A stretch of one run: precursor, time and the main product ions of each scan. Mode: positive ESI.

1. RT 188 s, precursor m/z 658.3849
质荷比|相对强度
43.054|3.60
57.069|4.34
71.084|3.18
73.046|6.40
88.075|8.34
102.091|16.80
176.109|2.78
266.997|10.50
270.278|100.00
271.278|3.04
288.288|5.60
344.297|7.08
355.071|9.61
658.380|8.80

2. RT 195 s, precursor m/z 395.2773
质荷比|相对强度
43.054|22.88
79.052|84.47
79.085|6.30
81.033|47.85
81.064|3.92
104.999|68.65
152.044|26.17
177.054|11.71
198.054|100.00
213.040|84.03
213.069|5.88
231.099|24.10
319.282|17.35
331.927|9.97

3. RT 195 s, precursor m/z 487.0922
质荷比|相对强度
57.068|7.79
62.981|73.93
85.012|41.43
90.975|68.90
91.012|4.81
95.083|92.72
106.004|54.88
110.015|10.03
129.003|100.00
129.037|13.92
129.064|8.02
230.079|87.40
230.149|4.85
425.192|21.52

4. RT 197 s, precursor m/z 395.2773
质荷比|相对强度
43.053|24.91
81.069|69.78
134.968|19.02
137.059|93.99
228.203|100.00
228.250|4.13

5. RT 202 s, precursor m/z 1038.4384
质荷比|相对强度
193.083|1.29
195.099|1.45
291.121|1.25
529.205|57.76
530.209|65.67
530.322|2.02
531.220|100.00
532.224|62.40
532.336|1.81
533.226|1.69
1038.438|8.48

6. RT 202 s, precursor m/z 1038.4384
质荷比|相对强度
83.049|3.41
193.083|3.21
195.099|5.58
291.122|4.16
292.126|1.89
431.168|1.48
529.205|53.22
530.208|52.10
531.220|100.00
532.224|55.57
532.342|2.18
533.225|1.15

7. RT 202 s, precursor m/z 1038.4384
质荷比|相对强度
83.049|52.83
193.083|75.49
194.087|15.88
195.099|100.00
196.102|19.97
291.123|40.50
292.126|14.53
429.152|18.16
431.168|26.54
432.171|12.77
529.204|31.81
530.207|30.81
531.221|55.18
532.224|31.59

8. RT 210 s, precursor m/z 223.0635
质荷比|相对强度
45.014|25.27
46.996|10.82
73.046|50.44
115.003|15.98
118.998|24.82
119.032|11.00
133.013|42.60
149.953|10.48
160.954|12.36
162.968|13.22
164.984|24.29
175.977|22.60
191.000|100.00
192.000|14.15

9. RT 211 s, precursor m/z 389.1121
质荷比|相对强度
73.047|1.88
149.045|38.53
167.055|3.38
207.032|11.68
223.063|100.00
223.137|3.39
224.064|4.87
267.000|2.04
281.051|42.02
282.052|2.93
297.082|24.49
298.082|1.07
355.070|12.44
371.103|2.02

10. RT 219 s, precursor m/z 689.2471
质荷比|相对强度
69.069|34.18
83.087|26.46
299.310|49.61
426.187|29.52
488.200|29.89
501.173|30.62
515.189|40.22
543.225|66.95
571.221|62.60
574.248|33.37
589.204|28.14
601.226|88.65
602.241|81.59
629.225|100.00

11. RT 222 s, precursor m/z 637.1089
质荷比|相对强度
82.919|1.47
261.142|15.42
323.203|8.61
337.181|39.97
343.248|24.94
434.167|3.10
490.372|13.21
532.947|11.17
544.851|2.83
546.343|5.51
566.212|25.76
605.247|34.91
605.366|3.26
637.110|100.00

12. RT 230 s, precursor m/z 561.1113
质荷比|相对强度
55.053|30.43
55.077|3.23
81.070|7.43
155.055|21.87
158.201|7.78
191.034|44.75
227.061|11.43
333.257|5.54
367.233|40.43
367.272|7.57
457.280|17.54
461.221|4.49
558.853|8.11
561.111|100.00

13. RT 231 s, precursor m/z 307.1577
质荷比|相对强度
41.039|11.68
55.052|8.55
67.055|21.41
69.031|4.37
133.013|7.43
134.031|4.67
135.080|6.64
176.985|23.90
179.001|83.64
190.999|33.45
191.188|7.13
193.017|100.00
193.134|4.91
211.030|5.05

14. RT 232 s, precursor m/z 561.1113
质荷比|相对强度
83.048|5.18
89.058|14.27
89.078|4.62
89.093|0.62
90.976|14.66
130.071|9.04
197.136|11.41
212.987|7.87
213.042|0.79
242.063|10.55
376.724|5.48
431.393|6.01
559.306|1.57
561.109|100.00

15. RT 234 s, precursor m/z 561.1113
质荷比|相对强度
67.052|3.22
283.052|9.07
283.111|9.46
285.237|5.16
307.864|2.76
515.321|13.25
515.397|1.53
543.101|5.66
561.110|100.00

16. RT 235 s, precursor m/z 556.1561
质荷比|相对强度
73.046|3.52
207.031|5.27
209.011|1.91
223.062|25.78
225.043|6.74
267.002|3.37
281.051|21.18
297.083|2.05
341.017|2.59
355.070|100.00
355.163|2.24
356.072|7.87
371.099|5.01
429.089|5.87

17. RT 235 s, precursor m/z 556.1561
质荷比|相对强度
57.070|4.63
73.046|100.00
73.092|4.70
147.066|8.25
149.043|4.64
207.032|94.82
223.062|13.76
224.060|4.89
250.967|8.98
266.999|87.60
267.999|11.47
281.051|61.72
341.017|6.13
355.069|23.14

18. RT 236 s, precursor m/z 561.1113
质荷比|相对强度
55.053|7.95
73.047|29.79
74.050|28.81
95.086|31.25
203.228|9.70
204.097|6.07
210.944|6.50
270.077|5.32
270.100|4.73
285.039|12.29
289.778|4.54
400.358|11.24
515.319|15.16
561.112|100.00

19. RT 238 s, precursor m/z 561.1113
质荷比|相对强度
59.049|35.09
171.077|28.24
183.152|72.86
238.155|81.07
284.165|79.33
309.206|31.81
319.193|85.84
319.226|21.20
325.230|21.93
369.225|71.99
457.276|51.89
493.224|75.62
515.318|21.57
561.110|100.00

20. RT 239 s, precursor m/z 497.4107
质荷比|相对强度
95.085|2.11
146.060|12.06
158.059|35.11
158.118|1.31
158.151|1.64
159.061|2.98
175.087|15.87
186.220|3.59
319.196|3.11
352.356|8.06
397.116|3.63
397.747|1.64
451.182|4.82
497.410|100.00

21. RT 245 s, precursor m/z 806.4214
质荷比|相对强度
57.069|3.80
70.065|5.77
71.085|3.98
88.074|21.81
102.090|1.80
146.063|2.65
162.093|2.08
270.279|100.00
271.280|5.02
281.051|2.81
344.299|5.18
419.219|1.92
788.417|2.80
806.421|64.36

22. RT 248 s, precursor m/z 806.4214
质荷比|相对强度
43.054|1.84
57.069|5.31
70.064|3.82
71.085|1.87
88.076|17.90
102.091|3.56
270.279|100.00
270.340|3.26
281.052|3.78
344.296|4.51
345.297|1.90
418.316|3.59
788.406|1.82
806.419|63.96

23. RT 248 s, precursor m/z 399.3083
质荷比|相对强度
60.044|45.73
62.978|45.04
133.048|35.08
164.064|28.03
192.952|34.35
399.303|100.00

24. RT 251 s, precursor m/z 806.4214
质荷比|相对强度
88.075|2.21
156.041|10.77
157.010|0.89
268.971|0.84
270.281|7.08
292.195|1.33
330.141|0.99
551.023|1.80
613.299|0.99
626.456|0.96
674.323|3.14
704.274|2.71
713.242|1.09
806.422|100.00

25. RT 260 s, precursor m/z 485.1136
质荷比|相对强度
57.033|19.43
83.084|100.00
128.062|52.73
128.081|10.31
128.961|46.17
186.233|6.75
194.987|21.41
285.048|17.86
310.678|13.49
453.122|7.54
485.113|21.69

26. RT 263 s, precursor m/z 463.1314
质荷比|相对强度
73.046|10.41
147.065|1.67
149.044|12.79
207.032|21.73
223.064|68.75
224.065|1.77
265.020|2.11
266.999|13.88
281.051|100.00
282.051|3.26
297.082|4.24
341.017|4.90
355.070|21.92
356.071|1.24

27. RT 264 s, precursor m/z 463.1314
质荷比|相对强度
73.047|12.40
147.065|1.37
149.045|14.83
207.032|26.73
223.064|74.80
224.064|2.01
265.020|1.54
266.999|11.68
281.051|100.00
282.051|3.60
297.083|4.10
341.018|4.99
355.070|23.62
356.071|1.28

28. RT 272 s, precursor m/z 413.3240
质荷比|相对强度
260.922|5.24
385.234|5.26
413.320|100.00

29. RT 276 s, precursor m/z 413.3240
质荷比|相对强度
60.056|72.31
60.079|6.77
81.071|40.16
159.999|32.54
160.025|6.19
170.923|6.68
227.179|26.64
227.196|15.01
227.228|3.85
413.327|100.00

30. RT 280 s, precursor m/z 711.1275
质荷比|相对强度
71.085|1.10
213.113|1.57
576.500|0.58
598.498|1.38
599.502|4.17
599.851|0.50
600.647|0.58
670.974|0.83
693.255|0.53
693.438|0.80
709.490|0.57
711.127|100.00

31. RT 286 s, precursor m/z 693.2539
质荷比|相对强度
186.220|76.86
223.090|57.15
437.241|49.15
478.138|48.87
479.156|56.44
529.188|48.26
530.231|60.16
547.229|60.87
561.248|64.06
561.275|73.19
568.237|56.77
589.241|100.00
617.235|53.57
631.252|86.41

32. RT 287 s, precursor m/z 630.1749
质荷比|相对强度
223.063|22.33
225.042|12.87
281.050|13.70
297.082|46.36
299.060|14.86
355.070|100.00
356.070|7.70
371.101|86.04
373.079|12.61
429.087|25.63
445.122|11.09
447.099|13.01
595.137|15.04
630.172|13.92

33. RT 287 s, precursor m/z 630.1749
质荷比|相对强度
57.067|4.28
73.046|100.00
73.079|4.60
147.063|9.48
149.045|5.85
207.032|20.45
209.012|5.71
223.063|6.07
266.999|59.77
267.998|4.26
281.050|55.86
291.094|7.29
341.017|38.57
355.068|58.50

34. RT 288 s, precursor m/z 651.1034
质荷比|相对强度
120.103|7.69
174.905|1.16
209.152|4.03
357.275|2.08
527.240|5.12
553.393|2.10
618.263|5.16
618.333|0.76
646.997|2.28
647.190|1.42
648.943|3.38
651.102|100.00

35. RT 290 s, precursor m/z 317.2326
质荷比|相对强度
57.068|17.60
57.084|2.72
149.044|52.39
149.089|2.57
149.121|1.52
205.107|100.00
205.174|3.55
205.936|2.94
261.170|55.18
261.319|1.06
262.941|1.63
282.202|5.18
317.234|49.39

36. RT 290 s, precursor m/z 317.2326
质荷比|相对强度
57.070|12.98
92.980|35.89
92.998|5.24
107.995|9.88
149.045|100.00
149.091|3.52
149.123|2.39
149.161|1.66
191.104|8.58
205.105|17.20
205.832|6.16
206.815|3.91
206.830|1.72
243.119|17.08

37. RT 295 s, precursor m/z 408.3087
质荷比|相对强度
81.018|100.00
90.063|8.07
94.026|28.37
122.058|8.02
136.073|10.27
164.103|13.93
178.118|15.03
186.220|44.24
187.225|53.56
206.150|18.13
221.175|29.66
248.158|8.91
250.178|66.26
266.174|10.53

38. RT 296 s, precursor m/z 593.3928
质荷比|相对强度
431.187|7.90
445.203|6.27
446.212|5.76
447.220|8.12
459.219|7.57
460.226|20.59
461.233|20.76
473.234|4.81
505.224|17.68
533.255|100.00
534.259|15.59
564.236|4.90
565.280|5.04
575.263|5.12

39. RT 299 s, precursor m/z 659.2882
质荷比|相对强度
69.068|22.38
89.058|17.07
90.062|34.50
121.100|43.95
193.082|34.94
199.150|29.76
273.084|21.37
370.151|24.49
430.171|14.92
511.289|15.70
513.227|24.71
525.182|16.74
613.708|47.95
659.282|100.00

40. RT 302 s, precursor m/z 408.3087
质荷比|相对强度
45.032|9.38
81.018|26.98
136.075|10.61
186.221|56.88
187.226|53.47
192.136|9.55
195.123|16.98
220.166|28.86
221.174|100.00
222.178|12.10
250.176|86.18
266.173|16.54
267.174|19.30
367.150|11.57

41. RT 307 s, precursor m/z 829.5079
质荷比|相对强度
519.294|1.38
662.401|2.99
701.426|2.43
702.432|9.74
703.404|3.76
719.435|1.64
741.454|3.09
742.463|5.83
743.433|12.24
759.468|2.02
783.467|14.15
811.497|10.72
812.508|1.90
829.509|100.00

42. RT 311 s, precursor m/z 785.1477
质荷比|相对强度
157.122|0.77
257.246|0.52
665.551|0.56
703.479|0.55
732.139|2.34
762.467|0.54
783.409|0.54
785.146|100.00

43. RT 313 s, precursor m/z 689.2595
质荷比|相对强度
121.099|20.29
314.120|21.27
337.270|12.72
353.229|100.00
409.254|84.92
515.203|19.00
579.267|22.38
587.223|13.77
598.213|94.77
601.241|36.35
602.247|77.23
611.220|20.84
657.232|14.95
689.258|19.22

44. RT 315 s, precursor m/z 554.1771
质荷比|相对强度
73.046|9.34
207.032|4.21
223.064|43.33
224.064|1.62
266.999|12.48
281.051|19.29
297.082|6.05
341.018|2.49
355.070|100.00
356.070|6.22
371.102|38.11
372.103|1.44
429.089|3.17

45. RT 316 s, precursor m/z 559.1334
质荷比|相对强度
73.047|20.58
75.043|5.63
83.051|5.29
131.085|5.43
207.028|5.07
209.037|6.57
251.985|5.58
269.000|10.45
270.279|4.85
270.995|11.20
283.046|12.44
284.051|7.84
358.081|5.22
559.131|100.00

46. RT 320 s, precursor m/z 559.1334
质荷比|相对强度
271.277|45.84
271.989|23.79
319.191|9.27
323.221|26.65
328.981|15.67
519.990|8.36
559.129|100.00

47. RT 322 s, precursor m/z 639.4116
质荷比|相对强度
421.238|28.10
422.246|17.08
451.213|22.80
465.229|49.66
466.235|16.71
503.244|52.15
507.275|43.07
508.283|21.75
535.270|81.25
537.250|25.73
551.265|20.74
552.273|100.00
561.249|29.35
579.260|41.77

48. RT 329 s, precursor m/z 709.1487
质荷比|相对强度
134.981|0.73
277.213|0.70
567.255|0.50
575.503|1.40
597.487|8.75
646.242|0.53
665.283|0.51
694.361|0.61
709.150|100.00

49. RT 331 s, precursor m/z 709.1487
质荷比|相对强度
186.220|0.58
646.235|1.03
709.148|100.00

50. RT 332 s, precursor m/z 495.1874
质荷比|相对强度
158.061|0.50
178.151|2.41
205.095|12.12
205.112|3.81
356.067|9.77
356.126|0.73
376.679|0.88
380.428|4.86
380.892|2.20
381.089|0.51
395.365|0.98
430.912|1.46
465.889|2.65
495.188|100.00

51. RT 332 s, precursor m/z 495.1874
质荷比|相对强度
117.058|100.00
184.888|72.95
184.962|4.14
205.180|10.85
208.036|77.10
341.764|8.06
400.199|96.78
490.859|4.98

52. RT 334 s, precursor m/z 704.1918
质荷比|相对强度
207.032|5.95
223.064|29.64
267.000|4.30
281.050|13.20
297.081|14.62
341.017|5.73
355.071|100.00
356.069|5.90
371.102|52.15
372.102|3.92
429.090|36.57
445.118|5.34
503.106|2.75
575.504|25.49

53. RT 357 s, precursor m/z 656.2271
质荷比|相对强度
44.049|2.85
46.065|94.34
222.994|1.22
223.063|4.15
355.066|2.73
371.101|11.43
374.100|1.24
389.107|1.32
445.120|2.01
577.120|1.51
623.276|1.79
624.282|1.17
656.226|100.00

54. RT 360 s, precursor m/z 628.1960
质荷比|相对强度
73.047|100.00
73.089|3.19
147.065|14.03
149.045|6.99
207.032|41.53
221.084|2.67
223.064|23.83
265.020|3.11
267.000|75.98
268.000|4.52
281.052|45.43
282.053|2.28
341.019|24.28
355.071|27.25

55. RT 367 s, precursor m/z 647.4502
质荷比|相对强度
57.032|1.09
123.116|1.23
137.058|2.22
335.127|0.99
335.183|31.03
335.258|0.95
335.695|1.00
336.158|0.90
336.761|1.01
391.208|15.50
391.732|0.94
405.314|0.80
567.238|1.81
647.449|100.00

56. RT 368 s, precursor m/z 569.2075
质荷比|相对强度
189.105|8.79
196.922|5.06
269.009|24.56
269.040|2.54
269.096|0.65
269.115|0.78
269.719|1.20
301.177|9.84
301.231|2.53
333.201|33.01
397.703|7.07
411.320|5.75
417.375|2.89
569.204|100.00

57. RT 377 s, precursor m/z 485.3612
质荷比|相对强度
55.054|43.95
55.074|3.85
186.224|35.77
187.197|4.62
198.852|11.94
485.363|100.00

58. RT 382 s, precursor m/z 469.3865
质荷比|相对强度
158.060|10.60
199.224|3.74
469.387|100.00

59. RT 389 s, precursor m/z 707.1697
质荷比|相对强度
81.069|2.65
117.072|2.74
134.963|2.14
134.981|2.42
150.061|2.63
151.067|2.46
207.032|2.75
219.192|1.98
223.081|2.01
225.058|2.53
282.056|2.27
344.019|1.95
521.248|1.99
707.170|100.00

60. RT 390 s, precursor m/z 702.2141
质荷比|相对强度
73.046|95.17
74.045|5.23
147.065|28.66
149.044|12.65
207.032|41.31
223.065|46.68
266.999|96.83
281.052|83.54
324.986|7.85
341.018|100.00
342.017|8.45
355.069|68.31
356.071|7.28
371.101|6.60

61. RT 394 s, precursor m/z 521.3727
质荷比|相对强度
147.066|41.06
147.106|2.44
147.142|0.97
225.783|14.07
478.452|7.73
521.370|100.00

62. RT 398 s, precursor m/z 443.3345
质荷比|相对强度
95.119|37.70
228.026|18.78
261.129|100.00

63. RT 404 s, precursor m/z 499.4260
质荷比|相对强度
159.091|100.00
159.153|3.18
160.076|24.96
177.102|54.54
177.173|1.62
187.007|1.21
481.416|5.76
499.428|73.73

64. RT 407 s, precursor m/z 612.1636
质荷比|相对强度
73.046|23.14
207.033|3.56
221.957|3.90
223.065|35.55
281.051|100.00
281.136|2.28
282.165|2.47
297.084|27.86
341.015|4.31
355.071|93.90
355.170|2.35
355.728|2.37
356.067|11.76
371.096|14.48

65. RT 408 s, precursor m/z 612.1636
质荷比|相对强度
280.995|9.91
281.050|17.00
281.335|7.76
281.973|8.65
282.049|19.70
297.082|100.00
298.080|15.28
299.062|44.17
355.070|58.01
356.067|12.96
357.049|17.93
371.100|59.38
595.143|55.18
612.165|43.63

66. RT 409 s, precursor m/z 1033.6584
质荷比|相对强度
102.091|60.69
277.138|99.12
331.185|100.00
535.376|72.51
636.242|31.37
723.453|41.70
753.418|48.34
838.443|32.01
905.453|89.50
905.572|42.46
906.547|65.04
907.545|93.41
987.611|30.35
1015.661|28.91

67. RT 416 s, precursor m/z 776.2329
质荷比|相对强度
73.046|24.12
223.061|31.35
281.050|46.31
282.053|6.74
341.018|21.55
355.070|76.32
371.101|100.00
372.096|6.61
415.039|6.71
429.092|48.54
445.121|35.72
446.786|6.42
503.108|38.60
519.134|12.30

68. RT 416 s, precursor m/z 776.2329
质荷比|相对强度
73.046|47.31
115.000|13.18
147.065|15.62
177.125|7.23
207.032|8.62
221.082|6.39
223.064|5.71
266.999|55.42
281.052|51.17
282.043|7.25
341.017|60.01
355.069|100.00
371.099|10.14
429.090|15.12

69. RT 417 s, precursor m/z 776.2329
质荷比|相对强度
73.047|100.00
73.079|5.18
207.032|18.65
223.064|17.57
266.998|61.13
281.052|47.05
341.018|74.37
355.073|67.19
355.657|9.59
415.036|16.37
415.127|6.38
503.104|16.03
503.142|3.81
633.219|5.29

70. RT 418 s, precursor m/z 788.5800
质荷比|相对强度
43.016|3.30
60.044|100.00
60.079|3.59
60.092|1.78
101.069|16.10
165.126|7.43
442.959|2.65
520.235|1.89
575.497|11.60

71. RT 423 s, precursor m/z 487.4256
质荷比|相对强度
81.070|14.11
120.041|22.06
130.065|100.00
130.095|11.73
130.120|7.20
136.074|43.65
148.075|86.04
148.129|4.96

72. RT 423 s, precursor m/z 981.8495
质荷比|相对强度
57.070|2.85
84.043|11.30
144.080|17.74
159.093|44.43
160.076|14.71
175.087|3.23
177.102|26.25
481.414|29.20
482.411|2.99
483.433|18.51
499.376|5.11
499.423|100.00
499.788|3.13
500.430|6.37

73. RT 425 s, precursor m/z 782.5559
质荷比|相对强度
60.043|58.98
60.083|2.04
101.070|16.47
102.091|100.00
102.142|3.05
103.094|11.00
119.086|4.53
181.005|1.41
534.623|1.96
677.956|1.73
772.197|2.48
778.179|1.15
782.558|88.04

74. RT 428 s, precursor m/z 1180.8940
质荷比|相对强度
377.856|3.78
499.427|83.89
500.429|37.89
500.477|7.60
501.391|6.19
501.451|3.57
533.831|5.70
613.553|4.55
615.489|71.88
616.492|100.00
616.893|4.25
681.471|18.16
682.466|6.68
683.098|4.04

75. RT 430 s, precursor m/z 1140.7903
质荷比|相对强度
59.061|3.77
60.044|100.00
60.073|5.74
61.047|3.59
67.053|4.84
81.070|1.94
101.070|26.90
102.018|2.32
102.092|58.01
102.130|3.20
151.072|2.94
349.212|2.37
425.314|1.16
761.267|3.39

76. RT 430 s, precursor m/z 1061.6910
质荷比|相对强度
341.158|19.93
385.148|14.09
391.174|12.21
702.395|12.30
779.507|20.43
799.497|16.52
865.539|18.97
894.586|11.92
935.585|58.98
973.628|20.18
975.622|37.43
1015.651|75.29
1043.680|37.01
1061.691|100.00

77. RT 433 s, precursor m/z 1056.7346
质荷比|相对强度
81.069|8.76
98.096|7.90
98.105|4.39
239.127|16.70
239.158|3.48
295.152|8.39
335.256|17.35
501.355|4.25
541.397|5.67
567.370|5.11
583.436|7.35
1001.377|2.86
1050.764|3.36
1056.733|100.00

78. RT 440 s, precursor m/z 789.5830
质荷比|相对强度
42.033|12.43
43.017|1.92
60.044|100.00
61.047|8.32
103.094|1.16
335.260|1.48
376.248|10.12
541.794|11.61
541.902|2.14

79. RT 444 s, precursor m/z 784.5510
质荷比|相对强度
59.062|100.00
59.081|25.66
102.089|60.99
102.123|4.22
142.099|31.42
211.148|56.79
261.220|93.36
628.307|2.26

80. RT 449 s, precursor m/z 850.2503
质荷比|相对强度
186.197|17.87
187.223|24.51
223.065|42.90
266.996|23.10
281.049|32.23
297.079|24.55
355.071|87.94
371.102|100.00
372.096|8.87
415.036|34.01
429.087|36.67
445.118|61.33
446.110|16.63
503.104|27.25

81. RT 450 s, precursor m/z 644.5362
质荷比|相对强度
60.043|16.66
102.091|100.00
102.140|3.87
133.084|4.16
583.403|5.01
591.524|4.86
601.510|1.90

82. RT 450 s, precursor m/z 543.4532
质荷比|相对强度
371.229|6.32
422.418|2.43
422.751|2.02
464.302|2.34
515.460|100.00
515.578|1.26
516.395|2.86
525.437|9.02
526.832|2.33
543.450|40.82

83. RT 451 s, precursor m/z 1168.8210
质荷比|相对强度
60.043|32.42
102.090|57.96
103.084|2.80
318.153|2.60
365.234|3.99
542.170|2.94
651.696|4.50
759.296|8.46
821.773|2.74
1160.957|5.74
1161.093|2.57
1161.260|3.24
1161.906|1.97
1168.819|100.00

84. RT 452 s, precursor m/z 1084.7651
质荷比|相对强度
95.084|32.64
175.134|14.11
287.201|19.68
299.145|34.79
343.191|22.64
454.245|23.89
467.317|25.51
502.363|12.88
529.390|33.37
583.437|15.67
609.452|16.38
627.451|15.22
1020.658|14.56
1084.763|100.00

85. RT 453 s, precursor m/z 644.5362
质荷比|相对强度
45.033|14.49
60.023|2.10
60.044|100.00
102.091|63.62
102.136|2.20
103.096|8.42
133.085|20.15
223.147|5.32
356.798|3.58
415.261|3.70
459.277|9.23
459.501|4.06
515.454|14.64
515.931|4.32

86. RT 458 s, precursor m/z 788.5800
质荷比|相对强度
60.044|40.70
60.084|1.06
101.070|16.93
102.091|100.00
102.129|3.77
575.506|2.13
633.502|2.04
788.574|38.89

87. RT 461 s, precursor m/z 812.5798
质荷比|相对强度
44.048|6.15
60.044|19.23
101.068|8.73
101.931|6.26
102.091|100.00
102.129|3.22
233.041|1.04
495.889|3.52
515.378|1.27
599.505|2.86
812.583|27.32

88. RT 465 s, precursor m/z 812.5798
质荷比|相对强度
59.060|20.76
60.043|92.38
60.084|3.40
101.069|9.97
102.090|100.00
102.138|1.73
103.092|12.99
243.064|3.13
737.215|11.72

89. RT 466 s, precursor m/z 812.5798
质荷比|相对强度
60.044|100.00
60.084|3.19
101.070|18.08
101.088|2.83
101.116|1.13
115.095|11.27
115.115|2.22
221.161|3.16
286.798|2.22
367.235|1.46
438.699|1.26
475.246|2.56

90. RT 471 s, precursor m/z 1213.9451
质荷比|相对强度
57.070|14.77
159.091|29.39
160.077|10.99
177.101|18.18
463.821|3.31
509.450|30.62
524.936|6.64
527.461|100.00
527.576|3.10
527.694|3.69
528.460|17.14
528.790|4.12
529.043|3.26
799.633|7.88

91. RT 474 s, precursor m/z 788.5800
质荷比|相对强度
60.044|36.74
60.082|1.45
101.072|2.48
102.091|100.00
102.142|3.21
103.093|2.96
125.997|1.08
788.577|11.86

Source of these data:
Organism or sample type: Thapsia garganica
Preparation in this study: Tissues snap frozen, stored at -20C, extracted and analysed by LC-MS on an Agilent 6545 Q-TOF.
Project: Thapsia Chemical Defense
Tags: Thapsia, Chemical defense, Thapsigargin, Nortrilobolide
